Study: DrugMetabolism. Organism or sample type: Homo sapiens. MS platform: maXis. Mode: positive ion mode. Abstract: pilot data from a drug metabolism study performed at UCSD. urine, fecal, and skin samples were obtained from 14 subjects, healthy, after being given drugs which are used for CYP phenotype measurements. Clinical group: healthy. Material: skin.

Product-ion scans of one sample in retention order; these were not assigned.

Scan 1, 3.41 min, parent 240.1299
# m/z (Th)	Rel. Int.
105.028	20
117.086	10
163.072	100
164.076	12

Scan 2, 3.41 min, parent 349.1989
# m/z (Th)	Rel. Int.
85.024	4
123.114	5
125.093	3
139.106	2
145.054	3
147.070	3
155.104	3
171.096	3
183.102	3
189.010	2
207.140	2
221.116	4
223.134	3
233.076	3
266.085	3
289.221	3
291.160	4
331.184	4
347.110	8
347.180	4
347.266	3
349.197	100

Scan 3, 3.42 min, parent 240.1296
# m/z (Th)	Rel. Int.
105.028	18
117.086	15
123.040	3
163.072	100
164.076	12

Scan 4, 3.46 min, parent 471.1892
# m/z (Th)	Rel. Int.
145.096	11
149.058	7
157.072	8
176.075	9
181.123	8
227.129	12
233.074	30
257.139	9
259.092	10
261.109	100
263.158	9
273.075	12
325.107	7
369.719	8
377.170	12
385.165	8
399.230	8
433.318	8
437.189	8
460.244	8
468.271	17
469.247	16

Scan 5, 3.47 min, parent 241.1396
# m/z (Th)	Rel. Int.
99.075	8
106.029	10
127.110	5
154.117	13
157.087	6
163.062	7
163.087	6
164.074	30
166.056	6
166.120	15
167.087	6
178.968	6
179.010	7
179.134	7
180.088	9
194.158	11
204.106	10
210.021	6
219.050	8
222.149	34
223.131	8
241.137	100

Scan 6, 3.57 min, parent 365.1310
# m/z (Th)	Rel. Int.
98.975	31
119.080	29
121.091	28
137.055	23
145.100	37
147.076	31
148.081	18
149.129	26
168.111	20
173.138	25
176.033	18
191.097	25
203.144	26
207.101	22
249.164	25
257.014	18
261.125	23
264.131	20
292.170	18
337.152	22
363.212	100
363.258	28

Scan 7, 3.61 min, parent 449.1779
# m/z (Th)	Rel. Int.
133.061	5
219.110	3
227.123	2
249.118	3
249.146	3
259.156	3
260.159	2
295.157	2
308.968	2
312.084	2
333.094	5
335.191	2
346.165	2
350.256	2
357.110	2
411.242	3
412.246	2
429.247	8
430.259	2
447.237	9
447.276	13
449.179	100

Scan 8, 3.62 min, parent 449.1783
# m/z (Th)	Rel. Int.
133.062	3
135.059	2
165.049	2
208.958	2
249.144	4
283.133	2
291.186	2
306.174	2
309.167	2
311.096	2
333.096	3
368.742	2
385.108	2
389.161	2
400.290	4
407.058	2
413.238	3
429.194	2
447.172	2
447.242	7
447.265	8
449.178	100

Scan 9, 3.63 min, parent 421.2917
# m/z (Th)	Rel. Int.
123.042	11
139.113	11
145.097	20
149.013	11
151.032	10
171.113	10
200.091	10
203.060	16
205.088	20
209.078	11
211.130	10
229.115	11
233.107	20
240.229	18
252.200	11
291.200	10
309.161	13
334.135	12
335.177	11
403.246	21
419.236	100
421.292	82

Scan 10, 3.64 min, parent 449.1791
# m/z (Th)	Rel. Int.
89.054	12
123.037	7
149.019	32
149.056	62
150.060	6
193.083	19
194.086	6
212.202	7
237.072	8
241.144	11
308.157	7
326.162	5
331.660	5
335.181	6
341.106	6
351.212	11
393.083	6
397.275	5
433.268	12
446.296	9
447.263	12
449.178	100

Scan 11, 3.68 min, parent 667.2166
# m/z (Th)	Rel. Int.
193.094	4
319.136	6
334.191	4
335.180	5
335.225	5
337.105	45
337.162	4
337.221	5
338.108	19
347.144	4
351.180	3
353.097	100
354.103	21
355.102	9
395.170	3
397.216	4
399.199	4
415.262	7
455.200	5
459.721	4
561.124	4
665.321	4

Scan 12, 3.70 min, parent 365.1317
# m/z (Th)	Rel. Int.
111.062	4
123.036	5
126.092	3
180.986	4
181.090	4
191.138	3
215.122	5
221.135	4
234.146	4
261.054	4
283.141	4
289.123	4
317.117	4
320.076	3
324.661	4
348.275	5
349.159	4
355.210	5
363.168	6
363.208	10
363.255	4
365.136	100

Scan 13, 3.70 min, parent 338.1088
# m/z (Th)	Rel. Int.
123.114	6
139.071	6
139.089	4
143.071	5
153.085	8
157.074	5
165.047	4
183.997	6
195.096	5
215.016	9
215.067	7
223.133	5
227.193	6
235.111	6
249.161	5
256.885	5
258.119	5
277.138	6
336.169	10
336.221	5
336.302	5
338.109	100

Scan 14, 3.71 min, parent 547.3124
# m/z (Th)	Rel. Int.
123.039	16
162.055	12
173.132	12
199.100	21
227.125	19
233.077	24
258.097	16
300.170	13
319.078	12
335.180	12
337.107	100
338.104	17
341.191	12
355.216	16
373.223	24
387.200	12
401.226	23
415.240	14
512.301	15
529.297	30
545.276	14
545.340	50

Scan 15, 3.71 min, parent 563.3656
# m/z (Th)	Rel. Int.
189.006	10
201.128	13
233.074	21
235.091	10
251.129	16
267.154	13
353.098	64
354.102	26
415.233	15
419.291	10
431.115	10
447.279	12
448.266	17
487.926	10
503.309	11
506.322	10
547.295	10
547.357	12
560.327	18
561.196	11
561.335	100
561.401	10

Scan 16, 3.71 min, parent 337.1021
# m/z (Th)	Rel. Int.
85.023	1
107.078	1
127.038	1
153.066	2
173.119	2
208.110	1
218.159	1
222.176	1
224.125	2
225.136	2
233.084	1
239.129	1
258.977	1
263.103	1
275.166	1
289.161	2
294.135	1
313.081	1
326.128	1
335.183	11
335.216	8
337.104	100

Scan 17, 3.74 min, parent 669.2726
# m/z (Th)	Rel. Int.
227.142	3
274.253	3
294.929	3
302.057	3
337.103	21
338.106	6
339.103	3
339.181	3
353.101	31
354.104	6
425.200	3
429.200	3
446.048	3
455.189	3
490.201	3
523.163	3
549.233	8
609.245	24
610.266	12
666.398	3
667.360	9
669.273	100

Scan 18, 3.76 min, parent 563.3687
# m/z (Th)	Rel. Int.
116.038	6
124.073	7
201.128	6
233.190	6
261.176	6
350.188	7
359.131	8
373.108	6
385.182	7
402.363	8
405.252	6
419.225	8
445.254	11
447.330	8
460.218	6
461.283	8
461.761	6
504.318	13
506.322	7
560.331	10
560.360	9
561.340	100

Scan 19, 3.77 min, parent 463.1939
# m/z (Th)	Rel. Int.
93.066	3
133.098	3
137.132	2
196.103	2
197.010	3
219.067	2
225.110	4
228.047	2
245.148	2
249.110	4
252.167	2
259.144	4
280.259	3
321.166	3
347.110	6
367.188	2
460.271	3
460.331	5
461.214	4
461.247	14
461.288	7
463.196	100

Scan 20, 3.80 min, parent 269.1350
# m/z (Th)	Rel. Int.
91.044	7
109.096	7
111.073	7
123.078	6
137.060	8
152.114	7
161.008	5
166.038	9
185.064	7
191.129	7
203.067	6
205.196	9
209.157	7
215.056	5
225.001	8
236.025	8
244.944	6
245.043	6
251.201	6
259.149	9
267.156	10
269.132	100

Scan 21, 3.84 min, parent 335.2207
# m/z (Th)	Rel. Int.
127.068	3
150.059	2
164.157	2
164.947	2
165.125	2
171.077	2
173.117	2
186.081	2
187.122	2
204.088	2
205.158	2
263.146	2
279.223	7
294.979	2
295.191	2
297.257	2
302.197	2
308.203	2
317.235	4
333.176	6
333.200	8
335.217	100

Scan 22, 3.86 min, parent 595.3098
# m/z (Th)	Rel. Int.
217.077	8
235.061	7
241.135	9
271.146	12
293.210	11
334.185	10
337.100	12
342.184	7
347.182	9
347.227	8
349.165	9
403.221	9
409.234	9
435.209	9
535.296	8
545.567	8
555.300	8
592.317	14
592.416	26
593.325	71
593.367	40
595.310	100

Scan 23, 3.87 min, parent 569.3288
# m/z (Th)	Rel. Int.
89.054	4
141.088	4
149.056	5
165.121	4
227.128	6
245.144	4
261.102	5
263.083	5
291.177	4
326.198	4
360.235	7
381.223	4
409.219	17
441.191	4
457.230	5
511.340	4
527.290	4
531.304	4
566.371	9
567.271	11
567.323	26
569.330	100

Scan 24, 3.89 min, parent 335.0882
# m/z (Th)	Rel. Int.
81.066	17
95.082	16
120.083	19
167.065	18
167.108	16
176.071	17
182.081	21
199.093	15
223.090	17
247.241	15
257.096	18
262.108	15
277.202	17
281.070	18
297.180	19
299.154	16
309.108	15
315.193	19
316.283	21
333.171	28
333.203	100
335.091	91

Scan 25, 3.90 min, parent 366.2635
# m/z (Th)	Rel. Int.
81.062	21
105.026	21
110.079	38
111.077	24
115.070	24
122.103	24
181.100	26
189.014	22
203.099	25
229.188	25
241.132	22
255.096	27
275.197	37
278.090	28
290.008	29
307.198	26
322.115	25
328.210	21
329.166	31
348.260	100
364.214	25
366.263	51

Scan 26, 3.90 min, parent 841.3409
# m/z (Th)	Rel. Int.
161.041	4
163.067	6
253.142	4
314.003	4
363.129	4
455.179	4
455.223	4
509.221	5
515.305	4
531.295	3
542.238	5
601.255	5
618.215	4
659.276	4
721.306	15
722.306	4
754.365	3
769.844	4
781.326	15
782.326	5
839.476	4
841.348	100

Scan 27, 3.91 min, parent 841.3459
# m/z (Th)	Rel. Int.
221.083	2
221.129	3
279.182	2
355.724	2
371.158	2
423.239	2
433.253	2
481.211	2
523.264	2
523.417	2
634.366	2
721.300	5
722.300	5
781.330	19
782.332	9
837.482	2
837.820	2
839.337	2
839.366	2
839.436	4
839.532	2
841.344	100

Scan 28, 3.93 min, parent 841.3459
# m/z (Th)	Rel. Int.
120.075	1
195.115	2
221.138	2
339.193	5
365.137	1
399.208	1
431.922	1
466.300	1
481.224	2
541.241	2
583.638	1
661.280	2
721.304	8
722.311	2
741.440	2
781.329	15
782.324	6
783.331	1
837.441	2
838.417	1
839.470	2
841.349	100

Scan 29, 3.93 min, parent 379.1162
# m/z (Th)	Rel. Int.
135.078	4
140.078	4
143.096	4
145.062	3
163.070	3
163.181	5
179.095	5
220.099	3
229.038	4
244.010	4
285.141	4
305.175	4
326.148	5
339.172	3
340.116	6
353.135	4
354.102	4
354.875	4
377.087	4
377.194	7
377.239	6
379.115	100

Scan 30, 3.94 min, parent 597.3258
# m/z (Th)	Rel. Int.
117.086	8
207.142	4
215.118	4
223.132	8
225.132	7
230.237	8
261.107	8
293.172	8
335.220	4
365.130	4
370.729	6
409.215	6
410.226	5
506.771	4
507.221	4
577.382	9
581.335	5
594.330	7
595.281	9
595.347	67
595.697	5
597.331	100

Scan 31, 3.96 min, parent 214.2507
# m/z (Th)	Rel. Int.
97.100	3
105.065	2
116.030	3
125.988	2
131.926	3
139.070	2
143.996	2
179.089	4
212.235	2
214.252	100

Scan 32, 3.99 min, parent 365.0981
# m/z (Th)	Rel. Int.
113.091	3
127.034	4
149.050	5
162.976	10
180.988	23
203.125	4
208.955	3
244.100	5
249.140	3
255.083	5
268.061	3
293.121	4
303.137	4
307.198	5
311.125	6
312.693	4
313.157	3
333.151	4
334.189	4
346.177	4
363.212	20
365.102	100

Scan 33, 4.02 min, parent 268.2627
# m/z (Th)	Rel. Int.
110.945	6
123.117	8
150.038	7
178.055	7
184.089	7
213.062	5
223.199	10
227.063	5
228.009	5
233.202	7
235.166	7
237.124	8
245.096	9
246.092	7
247.050	8
249.151	7
250.202	6
251.164	9
251.201	9
252.203	6
254.096	11
268.263	100

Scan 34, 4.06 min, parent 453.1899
# m/z (Th)	Rel. Int.
83.080	8
95.043	5
106.090	8
112.081	7
147.111	7
155.104	5
204.060	7
207.105	7
209.113	5
233.084	6
233.136	7
306.238	6
307.154	5
340.197	7
393.193	6
406.257	5
414.232	7
451.140	8
451.225	13
451.262	19
451.315	9
453.190	100

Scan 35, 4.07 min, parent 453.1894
# m/z (Th)	Rel. Int.
119.078	10
123.114	9
133.080	12
193.099	8
199.095	8
217.073	9
222.114	10
234.122	10
244.929	8
245.228	8
296.109	10
335.181	9
380.148	8
383.215	9
406.251	8
415.321	10
419.303	8
429.146	10
436.218	8
439.274	15
451.251	31
453.186	100

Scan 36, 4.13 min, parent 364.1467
# m/z (Th)	Rel. Int.
93.065	35
95.045	51
125.090	39
147.118	30
159.002	42
177.124	72
190.958	35
217.167	32
235.078	38
245.050	31
259.308	34
289.182	32
293.164	35
305.107	34
305.170	38
340.190	36
341.129	100
345.240	31
359.299	45
360.148	43
361.041	45
362.241	62

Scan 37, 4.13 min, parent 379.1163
# m/z (Th)	Rel. Int.
130.000	10
130.972	7
148.017	12
173.094	8
179.098	7
193.118	7
198.090	7
212.175	10
235.078	9
241.111	12
245.167	8
248.182	7
249.101	9
273.147	7
293.172	8
326.671	9
336.182	7
342.135	10
368.662	8
377.224	19
377.305	22
379.113	100

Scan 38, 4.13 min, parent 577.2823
# m/z (Th)	Rel. Int.
168.114	5
183.089	7
207.136	5
261.112	29
262.108	9
277.175	7
303.207	5
311.128	71
312.128	25
329.137	9
335.220	5
337.103	100
338.111	26
361.204	7
462.251	7
479.278	5
539.386	6
574.327	6
575.298	10
575.330	15
575.362	14
577.285	5

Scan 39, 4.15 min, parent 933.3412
# m/z (Th)	Rel. Int.
371.084	2
451.036	3
469.046	7
619.225	100
620.228	35
621.226	12
622.224	2
623.218	2
637.233	11
638.236	3
933.336	2

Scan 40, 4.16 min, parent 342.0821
# m/z (Th)	Rel. Int.
105.028	100
106.032	6
149.056	83
150.061	7
151.060	3
163.075	7
182.972	4
194.976	3
212.982	5
220.989	4
239.000	28
257.009	3
265.016	13
267.017	5
281.030	8
283.025	86
284.029	12
285.026	8
287.023	5
340.113	10
342.081	20

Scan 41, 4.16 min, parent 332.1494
# m/z (Th)	Rel. Int.
105.029	6
149.056	100
150.059	12
197.012	3

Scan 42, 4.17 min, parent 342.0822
# m/z (Th)	Rel. Int.
105.028	100
106.031	8
149.056	94
150.062	12
163.070	4
182.975	3
194.971	4
195.008	4
200.983	4
212.985	6
220.984	4
238.998	16
239.998	4
257.011	3
265.014	12
267.013	6
281.031	8
283.025	71
284.028	11
285.029	7
340.114	16
342.083	18

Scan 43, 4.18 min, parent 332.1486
# m/z (Th)	Rel. Int.
105.029	7
149.056	100
150.060	11
178.999	2
197.010	3

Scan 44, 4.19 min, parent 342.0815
# m/z (Th)	Rel. Int.
105.029	100
106.034	2
149.056	81
150.059	11
163.072	10
169.076	2
220.989	2
239.000	10
265.012	8
266.014	4
267.013	5
281.024	2
283.026	68
284.032	8
285.027	10
308.323	2
323.257	2
340.108	14
340.264	2
342.081	15

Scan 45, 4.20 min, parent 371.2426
# m/z (Th)	Rel. Int.
83.042	6
108.078	6
125.091	12
127.109	25
137.131	6
139.077	6
149.058	47
171.096	8
175.106	6
189.108	16
197.990	6
227.124	11
245.061	8
265.203	9
302.100	6
312.134	6
346.035	6
369.199	6
369.259	16
369.299	6
369.430	7
371.242	100

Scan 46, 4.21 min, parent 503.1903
# m/z (Th)	Rel. Int.
97.092	2
105.037	3
149.057	100
150.059	8
163.071	2
189.111	2
193.084	18
194.084	2
197.188	2
293.104	7
294.120	4
337.126	13
342.231	2
501.293	4
501.330	6

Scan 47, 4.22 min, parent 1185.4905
# m/z (Th)	Rel. Int.
117.076	2
165.089	2
181.095	2
216.113	2
307.194	3
375.213	2
535.212	2
583.272	2
765.370	2
841.998	2
851.880	2
945.420	2
1007.438	2
1065.439	6
1066.464	2
1110.712	3
1125.471	5
1126.504	5
1127.580	2
1181.530	2
1182.556	2
1185.493	100

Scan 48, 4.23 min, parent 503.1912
# m/z (Th)	Rel. Int.
105.030	15
127.104	3
149.057	100
150.062	15
153.088	5
157.103	3
193.083	34
285.135	4
293.104	13
293.221	3
301.178	3
307.161	4
309.231	4
337.128	22
338.128	4
359.178	3
379.768	3
383.156	5
389.198	5
485.290	3
501.230	4
501.285	15

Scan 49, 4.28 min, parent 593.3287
# m/z (Th)	Rel. Int.
85.094	14
124.078	10
133.081	11
261.104	14
275.123	27
276.124	15
277.094	11
278.244	14
332.159	9
337.065	11
337.107	100
337.229	15
338.104	10
375.228	12
377.191	30
410.327	13
431.175	10
590.362	12
590.406	20
591.320	31
591.373	30
593.325	57

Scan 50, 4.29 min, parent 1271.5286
# m/z (Th)	Rel. Int.
374.170	2
427.239	1
685.359	1
911.389	1
971.437	2
1013.944	1
1091.470	3
1129.828	2
1151.466	3
1151.501	4
1152.492	5
1211.429	2
1211.514	8
1212.526	4
1213.507	2
1214.515	3
1214.996	1
1226.541	2
1262.264	1
1268.465	1
1268.549	1
1271.528	100

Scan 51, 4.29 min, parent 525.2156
# m/z (Th)	Rel. Int.
139.070	28
171.108	34
211.056	26
211.171	29
215.131	27
224.126	26
261.106	52
291.163	50
305.097	100
315.822	27
318.218	28
329.186	34
337.088	26
355.962	26
409.117	66
410.134	49
411.254	32
418.749	32
471.298	26
476.210	33
522.313	27
523.296	73

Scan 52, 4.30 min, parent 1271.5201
# m/z (Th)	Rel. Int.
173.091	2
239.133	2
324.173	2
392.184	2
447.683	2
515.031	2
545.273	2
589.315	4
615.326	2
820.653	2
852.391	2
994.132	2
995.287	2
1091.463	3
1152.486	2
1211.507	9
1212.504	4
1212.559	5
1213.532	3
1214.295	2
1231.916	2
1271.527	100

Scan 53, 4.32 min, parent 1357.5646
# m/z (Th)	Rel. Int.
195.110	2
277.147	2
411.242	2
459.271	2
763.439	2
945.582	2
1117.470	2
1178.452	2
1178.502	2
1183.792	2
1237.493	3
1238.526	2
1239.535	2
1291.547	2
1297.547	11
1298.546	4
1299.550	2
1319.107	2
1323.765	2
1344.761	4
1355.545	2
1357.568	100

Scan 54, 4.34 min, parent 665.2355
# m/z (Th)	Rel. Int.
335.122	4
337.105	55
338.109	15
339.107	3
351.120	100
352.125	28
663.411	4

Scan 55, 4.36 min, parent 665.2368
# m/z (Th)	Rel. Int.
319.124	3
335.211	3
337.106	68
337.159	3
337.233	6
338.112	23
351.121	100
351.215	4
352.121	21
353.115	3
353.248	4
357.181	3
385.760	4
408.284	4
439.289	5
539.208	3
603.420	4
661.391	4
662.429	3
663.343	6
663.374	6
663.414	9

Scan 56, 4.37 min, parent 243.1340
# m/z (Th)	Rel. Int.
95.079	13
101.062	6
156.132	7
159.137	6
171.107	6
224.224	7
243.135	100

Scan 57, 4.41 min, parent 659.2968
# m/z (Th)	Rel. Int.
169.086	7
184.074	7
225.136	8
233.077	10
335.230	9
337.105	36
338.098	8
345.178	100
346.179	18
347.166	9
365.132	11
367.148	8
377.226	10
393.057	8
463.280	7
475.177	8
599.003	7
603.410	7
641.404	9
657.320	7
657.367	12
657.413	11

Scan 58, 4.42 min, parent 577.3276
# m/z (Th)	Rel. Int.
178.114	8
195.100	8
249.155	8
261.106	15
261.143	15
262.112	16
275.125	24
275.162	16
276.133	13
293.206	8
319.195	8
319.242	8
337.105	54
338.108	19
339.114	9
361.197	14
365.263	11
482.521	9
575.226	10
575.342	33
575.370	29
577.336	100

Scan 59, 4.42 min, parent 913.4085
# m/z (Th)	Rel. Int.
183.113	10
195.116	11
231.136	10
281.211	9
311.144	11
329.193	11
355.192	10
386.230	9
409.234	9
415.210	13
501.327	9
505.280	12
516.293	12
535.332	10
557.264	9
737.331	9
850.333	11
865.342	9
909.576	9
910.485	19
911.456	23
913.401	100

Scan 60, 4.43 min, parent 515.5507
# m/z (Th)	Rel. Int.
101.054	3
140.075	4
159.041	7
169.082	3
184.063	3
198.070	3
239.144	2
240.264	3
258.279	100
259.278	16
267.128	3
277.166	4
299.238	2
357.162	4
394.240	3
402.164	3
415.230	3
419.197	3
513.276	7
513.316	10
513.357	10
515.556	18

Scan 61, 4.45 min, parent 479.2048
# m/z (Th)	Rel. Int.
127.107	2
147.114	6
201.159	3
221.226	3
223.166	2
230.146	2
233.078	4
277.215	4
284.218	3
338.179	3
346.166	4
369.164	2
375.076	3
400.331	3
407.403	3
436.095	3
459.183	3
476.298	3
477.218	4
477.280	9
477.320	4
479.205	100

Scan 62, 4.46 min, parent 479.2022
# m/z (Th)	Rel. Int.
149.051	17
177.123	8
195.098	14
203.079	8
251.180	11
275.215	8
287.260	8
293.210	19
300.127	9
301.375	12
345.245	8
357.206	15
358.725	10
391.295	8
458.317	10
461.217	9
461.300	15
463.267	9
476.274	8
477.025	8
477.240	24
479.202	100

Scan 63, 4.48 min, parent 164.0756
# m/z (Th)	Rel. Int.
105.028	100
106.032	19
123.036	2
164.076	31
